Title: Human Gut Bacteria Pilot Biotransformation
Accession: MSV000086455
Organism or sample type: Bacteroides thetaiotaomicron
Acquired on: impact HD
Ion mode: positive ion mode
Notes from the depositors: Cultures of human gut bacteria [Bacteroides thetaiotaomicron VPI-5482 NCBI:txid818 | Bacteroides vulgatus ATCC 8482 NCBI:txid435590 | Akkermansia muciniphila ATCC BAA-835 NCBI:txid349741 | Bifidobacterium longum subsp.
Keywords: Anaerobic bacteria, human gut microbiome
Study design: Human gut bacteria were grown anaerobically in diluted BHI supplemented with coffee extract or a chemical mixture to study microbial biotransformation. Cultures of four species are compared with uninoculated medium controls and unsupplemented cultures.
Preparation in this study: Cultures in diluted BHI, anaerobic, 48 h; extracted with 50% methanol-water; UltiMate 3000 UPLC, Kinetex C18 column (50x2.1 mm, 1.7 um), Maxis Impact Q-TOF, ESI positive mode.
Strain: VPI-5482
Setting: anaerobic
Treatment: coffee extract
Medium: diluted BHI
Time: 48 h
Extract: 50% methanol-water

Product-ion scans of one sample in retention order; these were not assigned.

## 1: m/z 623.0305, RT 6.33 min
184.8573(29)|228.9564(7)|242.8266(7)|289.9295(7)|331.9345(10)|346.7704(6)|351.9476(15)|353.9500(6)|393.9574(14)|415.9600(15)|455.9797(11)|457.9747(5)|475.9899(17)|477.9840(43)|540.0013(99)|541.0023(7)|558.0135(39)|623.0307(100)

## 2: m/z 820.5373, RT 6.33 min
184.8551(7)|186.9678(6)|203.0247(7)|228.9574(5)|264.9817(6)|283.0019(34)|334.2614(20)|346.7701(7)|446.7073(5)|538.5089(10)|539.5093(6)|560.5002(88)|561.5023(29)|562.5013(13)|563.5184(5)|578.5037(11)|579.5128(6)|820.5427(100)

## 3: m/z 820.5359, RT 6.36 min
184.8558(7)|282.9989(56)|284.0056(11)|311.1248(4)|334.2571(22)|335.2622(5)|346.7747(5)|421.2378(4)|538.5104(10)|560.4983(100)|561.5032(32)|562.5085(8)|578.5072(15)|622.4542(5)|658.4831(9)|757.4879(7)|820.5386(93)

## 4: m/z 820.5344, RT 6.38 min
264.9869(5)|266.8760(7)|268.9786(4)|282.9992(51)|334.2564(21)|337.1013(4)|339.1241(4)|346.7817(4)|519.2584(5)|536.5223(4)|538.5113(6)|560.5016(100)|561.4999(39)|578.5160(6)|757.4810(6)|758.4990(4)|817.4407(4)|820.5418(67)

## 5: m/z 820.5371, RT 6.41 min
128.9087(4)|162.8768(4)|282.9988(53)|284.0010(7)|285.7970(5)|334.2569(29)|335.2609(6)|446.7008(6)|519.2593(4)|538.5269(7)|539.5195(6)|560.5002(100)|561.5051(37)|562.5124(8)|578.5118(11)|579.5104(7)|820.5369(79)

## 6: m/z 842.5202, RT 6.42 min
228.9592(3)|268.9681(3)|286.9705(49)|287.9732(7)|304.9820(6)|346.7740(3)|371.0034(2)|757.4964(4)|842.5172(100)

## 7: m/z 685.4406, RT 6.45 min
176.0345(4)|184.8584(11)|242.8190(6)|266.8696(5)|346.7706(10)|519.2554(8)|520.2646(4)|685.4401(100)

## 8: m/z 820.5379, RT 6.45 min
184.8576(12)|282.9998(55)|334.2554(33)|346.7818(4)|429.7791(5)|446.7048(6)|538.5191(15)|546.6309(4)|560.4996(98)|561.5009(35)|562.4901(13)|578.5107(9)|640.4695(5)|820.5403(100)

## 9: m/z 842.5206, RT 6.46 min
184.8535(6)|284.8139(2)|286.9704(39)|287.9723(6)|304.9844(8)|346.7776(6)|404.7346(3)|446.7123(3)|447.7111(4)|519.2584(4)|662.4525(3)|842.5238(100)

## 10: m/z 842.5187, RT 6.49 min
179.0400(4)|184.8595(7)|284.7992(4)|286.9714(49)|287.9776(8)|304.9817(5)|346.7749(5)|695.4827(3)|842.5199(100)

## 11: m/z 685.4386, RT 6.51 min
83.0320(3)|184.8584(13)|228.9548(3)|284.7981(6)|346.7771(11)|446.7196(3)|447.7033(3)|519.2630(17)|520.2614(5)|685.4412(100)

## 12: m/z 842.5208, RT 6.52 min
104.9473(3)|184.8582(12)|221.0886(3)|284.8016(3)|286.9717(42)|304.9798(5)|346.7719(4)|519.2591(3)|546.6628(4)|582.5552(5)|842.5236(100)

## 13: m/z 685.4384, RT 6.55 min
104.9478(3)|184.8584(5)|185.8597(2)|266.8759(2)|284.7986(2)|334.2511(2)|337.0886(2)|346.7752(4)|446.7055(2)|519.2551(16)|520.2593(7)|524.5022(2)|546.4825(9)|547.4808(3)|564.4960(3)|644.4641(10)|645.4627(4)|685.4406(100)

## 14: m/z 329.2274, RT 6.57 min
104.9469(15)|122.9975(5)|162.9650(7)|181.0536(5)|184.8573(100)|185.8575(9)|186.8529(6)|327.3655(7)|329.2288(25)

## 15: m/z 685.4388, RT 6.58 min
163.9766(3)|184.8593(5)|284.7954(2)|334.2523(2)|519.2598(9)|520.2548(2)|524.4905(1)|546.4834(9)|547.4769(2)|552.3284(2)|564.4866(2)|644.4604(11)|644.9610(1)|645.4681(4)|683.3647(1)|685.4394(100)

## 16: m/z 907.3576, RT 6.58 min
119.0399(1)|124.0430(1)|184.8561(1)|515.1880(1)|768.2942(2)|769.2921(1)|808.3204(1)|886.3765(3)|887.3919(3)|907.3581(100)

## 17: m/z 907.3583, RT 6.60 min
119.0418(1)|124.0448(1)|247.1484(1)|286.9677(1)|446.6971(1)|515.1864(1)|768.3000(1)|808.3271(1)|828.5037(1)|886.3899(1)|887.3781(2)|888.3878(1)|907.3585(100)

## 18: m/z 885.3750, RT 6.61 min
119.0414(52)|120.0441(12)|337.0056(9)|519.2452(7)|520.2556(5)|571.1654(7)|649.2068(19)|650.2124(5)|689.2382(19)|690.2431(6)|730.2856(8)|767.2930(42)|768.2995(35)|769.3018(10)|807.3283(40)|808.3303(11)|809.3331(9)|885.3774(100)

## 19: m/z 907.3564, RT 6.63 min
184.8616(5)|209.9188(3)|247.1364(4)|284.7977(4)|308.9563(3)|446.7030(3)|709.4883(4)|828.5090(7)|844.5306(3)|907.3586(100)

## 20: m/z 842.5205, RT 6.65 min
184.8533(3)|286.9708(57)|287.9716(3)|304.9811(7)|346.7728(3)|390.8745(2)|519.2571(3)|582.5415(4)|709.4949(3)|842.5174(100)

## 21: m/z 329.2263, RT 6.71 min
104.9447(10)|149.0289(6)|184.8582(100)|185.8601(18)|326.3613(5)|327.1932(5)

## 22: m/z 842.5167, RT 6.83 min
71.9268(2)|102.9666(2)|184.8584(3)|209.9141(2)|284.7942(2)|285.7928(2)|286.9721(54)|287.9809(2)|304.9846(9)|446.7033(4)|519.2604(3)|709.4882(2)|842.5201(100)

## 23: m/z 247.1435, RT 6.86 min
80.8950(8)|83.0094(6)|108.0204(5)|124.0450(100)|148.0492(24)|165.0795(11)|184.8570(30)|185.8581(10)

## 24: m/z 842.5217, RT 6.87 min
184.8551(3)|237.0484(2)|284.7931(2)|286.9707(37)|287.9769(3)|304.9792(4)|346.7701(3)|446.7104(2)|519.2603(3)|662.4542(2)|680.4728(2)|842.5209(100)

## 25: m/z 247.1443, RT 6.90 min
65.9784(5)|80.8952(5)|83.0079(4)|104.9437(6)|124.0451(100)|148.0495(18)|165.0781(11)|166.9751(6)|184.8569(16)

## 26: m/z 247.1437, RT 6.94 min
80.8976(5)|83.0089(10)|107.0177(5)|107.9197(8)|124.0450(100)|125.0482(5)|148.0495(17)|149.0519(5)|162.8727(7)|165.0797(11)|166.9759(5)|184.8561(17)|185.8601(5)|186.8612(7)

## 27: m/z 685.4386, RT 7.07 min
175.0031(1)|176.0349(1)|184.8576(2)|186.9665(1)|284.7942(1)|346.7666(1)|446.7035(1)|519.2604(4)|520.2659(1)|546.4884(1)|564.4915(1)|644.4685(1)|685.4387(100)

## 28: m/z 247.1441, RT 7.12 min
104.9458(14)|107.9210(5)|124.0451(100)|148.0516(7)|165.0816(10)|184.8578(15)|185.8567(5)

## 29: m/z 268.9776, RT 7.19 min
104.9465(100)|148.0474(5)|184.8566(15)|186.9654(12)|189.0204(6)

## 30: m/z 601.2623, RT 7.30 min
184.8567(11)|186.9635(4)|268.9764(3)|337.0885(3)|519.2568(100)|520.2637(28)|521.2623(5)|599.5067(6)
